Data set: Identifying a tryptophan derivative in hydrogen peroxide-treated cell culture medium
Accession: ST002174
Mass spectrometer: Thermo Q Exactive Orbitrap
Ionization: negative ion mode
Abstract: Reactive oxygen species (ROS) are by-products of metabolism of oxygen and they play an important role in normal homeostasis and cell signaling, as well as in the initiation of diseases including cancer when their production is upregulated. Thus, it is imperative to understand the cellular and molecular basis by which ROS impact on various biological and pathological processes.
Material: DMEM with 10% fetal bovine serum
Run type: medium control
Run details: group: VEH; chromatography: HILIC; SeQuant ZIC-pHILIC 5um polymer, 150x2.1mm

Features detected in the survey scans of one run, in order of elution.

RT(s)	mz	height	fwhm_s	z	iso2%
637	80.9158	5.8e4	38	-	-
637	237.1243	5.6e4	64	-	-
637	317.1120	5.3e4	14	-	-
637	151.0157	5.1e4	12	-	-
637	137.0234	5.1e4	37	-	-
637	396.0463	4.9e4	12	-	-
637	131.0703	4.8e4	29	-	-
637	228.9648	4.8e4	10	-	-
637	322.0950	4.6e4	8	-	-
637	260.9802	4.5e4	10	-	-
637	300.0856	3.6e4	10	-	-
637	189.0762	3.3e4	12	-	-
637	318.2022	3.2e4	12	-	-
637	274.1774	3.2e4	8	-	-
637	170.0451	2.9e4	8	-	-
637	72.9920	2.9e4	16	-	-
637	576.0313	2.8e4	8	-	-
637	205.0713	2.8e4	10	-	-
637	171.0475	2.8e4	8	-	-
637	120.0655	2.7e4	15	-	-
637	156.0657	2.5e4	42	-	-
637	166.0380	2.5e4	8	-	-
637	158.0814	2.2e4	26	-	-
637	271.0574	2.2e4	9	-	-
637	325.1263	2.2e4	15	-	-
637	628.5285	2.1e4	15	-	-
639	181.0263	1.7e5	12	-	-
639	241.0718	1.3e5	13	-	-
639	428.1096	1.1e5	10	-	-
639	87.0077	1.1e5	31	-	-
639	513.1994	9.5e4	10	-	-
639	167.0107	8.9e4	12	-	-
639	175.0603	7.7e4	19	-	-
639	199.8044	7.4e4	8	-	-
639	302.1012	7.3e4	10	-	-
639	155.0704	4.2e4	132	-	-
639	140.0707	4.0e4	15	-	-
639	136.8609	3.9e4	12	-	-
639	282.0919	3.8e4	10	-	-
639	203.0554	3.7e4	16	-	-
639	178.0058	3.5e4	10	-	-
639	138.8592	2.9e4	24	-	-
639	144.0656	2.8e4	39	-	-
639	360.0698	2.6e4	11	-	-
639	113.0597	2.5e4	36	-	-
639	237.0017	2.4e4	7	-	-
641	118.0727	1.9e5	13	-	-
641	245.0949	1.5e5	8	-	-
641	130.0499	1.3e5	17	-	-
641	115.0754	1.2e5	52	-	-
641	306.1004	9.5e4	13	1	-
641	176.0088	8.6e4	13	-	-
641	207.0996	5.7e4	11	-	-
641	340.0779	4.1e4	11	-	-
641	436.1594	4.0e4	13	-	-
641	182.0581	3.1e4	10	-	-
641	305.1040	2.8e4	10	-	-
641	118.1199	2.8e4	11	-	-
641	632.2585	2.7e4	8	-	-
641	919.2076	2.7e4	10	-	-
641	219.0036	2.4e4	13	-	-
641	135.0441	2.3e4	50	-	-
641	316.1161	2.3e4	13	-	-
641	352.0837	2.3e4	11	-	-
641	119.0717	2.2e4	23	-	-
641	154.0864	2.2e4	74	-	-
642	540.0551	1.6e5	13	1	-
642	130.0863	1.4e5	191	-	-
642	192.9877	1.1e5	13	-	-
642	91.0389	9.0e4	12	-	-
642	72.0080	8.3e4	13	-	-
642	158.0300	7.8e4	14	-	-
642	157.0861	6.0e4	84	-	-
642	119.0469	5.8e4	14	-	-
642	129.0911	4.6e4	82	-	-
642	237.1090	3.8e4	10	-	-
642	312.0468	3.7e4	8	-	-
642	122.0632	3.0e4	11	-	-
642	380.1645	2.4e4	6	-	-
644	131.0452	1.9e5	14	-	-
644	387.1656	1.5e5	10	-	-
644	158.0426	1.1e5	12	-	-
644	174.0077	8.3e4	14	-	-
644	257.9107	7.7e4	10	-	-
644	87.0441	5.3e4	177	-	-
644	334.9997	4.8e4	7	-	-
644	121.0396	4.4e4	33	-	-
644	336.9966	3.9e4	7	-	-
644	122.0570	3.5e4	12	-	-
644	214.0386	3.2e4	10	-	-
644	215.9408	2.3e4	8	-	-
644	77.0274	2.2e4	13	-	-
644	259.0786	2.1e4	11	-	-
645	303.1249	1.3e5	9	-	-
645	80.9641	1.1e5	47	-	-
645	118.0738	7.8e4	19	-	-
645	202.0327	3.7e4	14	-	-
645	311.1098	3.7e4	12	-	-
645	140.0319	3.2e4	16	-	-
645	228.0640	3.1e4	22	-	-
